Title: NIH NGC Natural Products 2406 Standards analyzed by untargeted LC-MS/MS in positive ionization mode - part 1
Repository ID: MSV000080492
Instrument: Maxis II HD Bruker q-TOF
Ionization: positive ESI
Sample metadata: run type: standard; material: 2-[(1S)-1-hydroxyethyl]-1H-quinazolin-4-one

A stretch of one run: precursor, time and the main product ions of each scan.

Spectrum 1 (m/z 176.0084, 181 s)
77.9871,4
79.0217,3
79.9355,1
80.0228,2
86.0038,30
86.9923,10
95.0102,100
95.0942,3
96.0096,11
97.8632,1
102.9502,3
103.9113,3
104.0134,19
106.9998,5
107.0197,2
107.9673,3
107.9950,4
108.9919,3
116.0053,15
117.9337,1
125.0130,5
146.0063,2

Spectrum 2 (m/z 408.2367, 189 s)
85.0709,11
133.0636,12
143.1065,28
155.0826,30
161.0934,16
175.0378,18
179.0326,100
187.0731,16
215.0710,13
217.0537,15
229.0839,14
231.0642,20
231.1051,13
233.0820,29
243.0973,16
245.0763,10
247.0910,11
249.0749,17
253.1278,19
297.1495,16
301.1467,45
373.2138,14

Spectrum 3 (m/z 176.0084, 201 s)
76.9990,5
77.9872,11
79.1043,4
86.0021,37
86.9930,6
87.9906,14
91.9947,4
95.0097,100
95.9979,4
97.0014,4
97.9966,8
104.0141,19
105.0177,6
107.0002,13
116.0057,44
125.9769,6
137.0036,5
146.0052,5

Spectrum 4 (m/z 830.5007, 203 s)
109.1005,5
199.0729,7
203.0699,6
217.0867,33
219.1017,4
229.0860,11
235.0968,92
236.1014,10
241.1613,5
273.1112,11
285.1497,24
287.1250,4
289.1414,4
301.1465,6
339.1953,40
340.1974,9
357.2058,100
358.2112,23
359.2156,5
375.2169,34
376.2171,7
424.2724,5

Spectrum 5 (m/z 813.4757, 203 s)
109.1010,6
163.0394,7
199.0750,14
201.0524,6
203.0689,7
205.0857,6
217.0853,48
218.0901,6
219.1017,8
229.0856,15
235.0961,98
236.1007,10
241.1565,8
273.1119,15
285.1476,30
289.1429,9
304.2597,9
339.1950,50
340.2039,6
357.2076,100
358.2084,12
375.2166,27

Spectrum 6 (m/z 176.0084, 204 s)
72.9904,6
76.9853,4
77.9841,12
86.0034,39
86.9963,12
95.0083,100
96.0133,6
102.9434,5
104.0143,67
106.9992,5
109.0229,2
116.0066,16
120.9638,6
125.0105,5

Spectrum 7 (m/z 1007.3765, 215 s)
187.0394,3
229.0857,2
251.0677,1
351.1219,100
352.1250,17
353.1272,1
369.1319,24
370.1354,4
371.1076,1
677.7535,1
679.2524,3

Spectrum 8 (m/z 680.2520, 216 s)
251.0688,3
351.1217,100
352.1245,26
353.1291,2
369.1332,23
370.1338,7

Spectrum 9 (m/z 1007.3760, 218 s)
251.0660,2
351.1225,100
352.1248,15
353.1265,2
369.1325,24
370.1398,5
679.2559,3
680.2408,1

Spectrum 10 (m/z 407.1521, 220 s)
79.0217,4
142.0787,2
143.0827,2
145.1023,2
155.0852,2
158.0739,6
173.0962,5
175.0396,5
183.0782,2
186.0681,4
199.0753,3
201.0956,3
211.0773,6
213.0554,13
214.0638,20
217.0883,5
218.0875,2
229.0871,100
230.0906,7
247.0978,10
329.1412,69
330.1443,6

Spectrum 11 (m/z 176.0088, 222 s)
77.0013,6
77.9976,6
86.0022,48
86.9934,11
95.0095,100
96.0057,7
96.0492,4
102.9110,4
104.0151,39
116.0060,19
119.9185,5
125.0098,6
126.0096,4
146.0091,16
146.0480,3
147.0046,3
147.1055,2

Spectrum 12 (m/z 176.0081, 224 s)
86.0041,38
86.9973,14
95.0108,100
95.9854,7
104.0114,18
105.0054,3
108.0046,7
108.8810,8
109.9859,6
116.0065,54
125.0133,13
134.9841,6
137.0025,5

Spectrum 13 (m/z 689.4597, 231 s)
79.0536,28
93.0719,43
107.0865,29
109.1023,32
119.0862,80
121.1023,58
131.0858,41
135.1154,59
145.1019,67
147.0818,100
147.1150,40
159.1193,31
161.0996,62
165.0898,29
185.1392,43
199.1512,28
281.1909,62
299.2045,81
300.2131,37
301.2180,32
317.2148,45
335.2242,61

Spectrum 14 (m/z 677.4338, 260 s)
97.0708,1
163.1153,2
174.1422,1
197.1309,2
231.0884,2
277.1875,2
285.1498,1
297.2184,3
315.1504,1
321.3761,1
323.2024,3
340.0153,1
341.2096,44
342.2155,10
359.2213,37
360.2229,4
361.2242,2
459.1998,1
659.2729,1
659.4267,4
660.4409,2
677.4398,100

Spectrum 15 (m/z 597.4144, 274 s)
79.0555,32
93.0706,50
95.0887,34
107.0856,65
109.1005,60
121.1015,33
123.1171,35
131.0840,37
133.1008,65
135.1174,92
143.0833,53
145.1014,39
147.0828,39
147.1136,47
159.1176,100
171.1170,36
199.1094,33
199.1454,32
255.2127,64
261.1845,93
283.2057,48
301.2203,77

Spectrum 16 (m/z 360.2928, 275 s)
79.0201,100
81.0710,21
83.0480,7
83.0860,12
93.0677,9
95.0852,12
105.0633,6
109.0985,12
125.1007,7
135.1127,9
149.1353,5
163.0366,7
163.1478,8
175.9426,6
177.1648,8
198.1834,8
240.2750,9
241.2658,6
247.2404,27
265.2583,13
282.2815,65
283.2858,15

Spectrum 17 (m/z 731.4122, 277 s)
165.0548,13
187.0747,6
201.0907,13
203.0694,12
205.0881,10
233.0815,6
255.1396,10
267.1380,18
285.1478,29
303.1565,6
323.2019,35
324.2096,6
341.2126,100
342.2114,15
577.2914,6
589.3295,11
659.3724,10
677.3795,25
678.3941,9
695.3991,6
713.4116,9
731.4164,19

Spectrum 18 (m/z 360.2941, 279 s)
79.0210,100
81.0158,7
97.1034,4
110.0947,8
121.1032,4
128.1043,5
142.1181,6
156.1251,6
213.2358,4
247.2443,21
265.2542,13
282.2752,19

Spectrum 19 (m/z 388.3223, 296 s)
79.0211,100
81.0119,11
83.0846,18
97.0620,13
111.0790,11
114.0890,20
121.0974,15
123.1173,10
135.1098,15
139.1116,9
149.1318,17
149.1548,13
168.9995,16
244.0984,16
250.2568,9
270.8411,10
275.2736,15
282.3170,6
287.8450,7
293.2783,10
310.3079,54
311.3033,24

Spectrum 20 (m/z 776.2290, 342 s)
73.0454,30
91.0577,15
149.0419,12
167.0553,26
223.0628,39
225.0420,52
266.9997,11
281.0515,16
283.0304,12
285.0111,36
286.0097,15
299.0611,78
300.0601,17
341.0203,16
355.0702,100
356.0733,17
359.0266,32
360.0336,11
371.0993,56
372.1008,15
429.0923,25
445.1193,31

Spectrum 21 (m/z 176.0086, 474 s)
74.8831,1
76.9972,20
79.0233,2
86.0030,33
86.9779,1
86.9933,7
87.9995,4
95.0089,100
96.0013,7
97.9976,2
102.9511,2
104.0138,36
105.0171,2
107.0000,5
107.9892,1
108.9950,3
109.9875,4
116.0050,26
125.0117,7
126.0116,2
137.0020,4
146.0070,5

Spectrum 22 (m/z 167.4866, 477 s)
77.9425,11
79.0113,10
83.9887,9
87.0164,11
88.0104,29
96.0264,12
100.0013,100
100.9951,26
101.9979,74
102.0727,11
106.9782,13
108.0163,82
108.0499,10
109.0064,25
109.9850,15
110.0075,27
110.9942,17
112.0043,11
120.9775,18
137.0102,47
139.9257,9
151.9960,19

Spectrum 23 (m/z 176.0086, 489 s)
74.9790,9
76.9967,31
79.0205,5
85.9699,5
86.0025,34
86.1097,2
86.9933,34
87.9261,5
95.0083,100
96.0059,13
97.0071,8
104.0143,28
105.0101,5
107.0011,5
113.0186,5
113.0940,4
116.0049,39
116.9946,5
125.0117,11

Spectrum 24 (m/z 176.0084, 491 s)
76.9994,3
77.9874,3
81.9966,7
86.0026,48
86.9952,9
87.0271,3
95.0091,100
96.0047,6
104.0148,21
105.0124,6
107.0013,8
113.0186,4
116.0048,21
116.1367,3
120.9601,2
125.0127,8
136.9488,2
137.0021,3

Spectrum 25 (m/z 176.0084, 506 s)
76.9979,10
77.9847,4
82.0215,6
86.0029,38
86.9939,7
87.9962,5
95.0079,100
96.0059,4
104.0143,40
109.9848,2
116.0054,37
116.9961,5
125.0079,8
134.9803,5
138.9733,3
146.0064,8
166.9364,5

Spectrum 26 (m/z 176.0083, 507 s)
77.0000,25
86.0013,53
86.9342,4
86.9919,10
95.0089,100
95.9966,30
97.9960,7
104.0132,39
110.0375,3
116.0036,34
116.0587,3
116.9698,10
125.0104,10
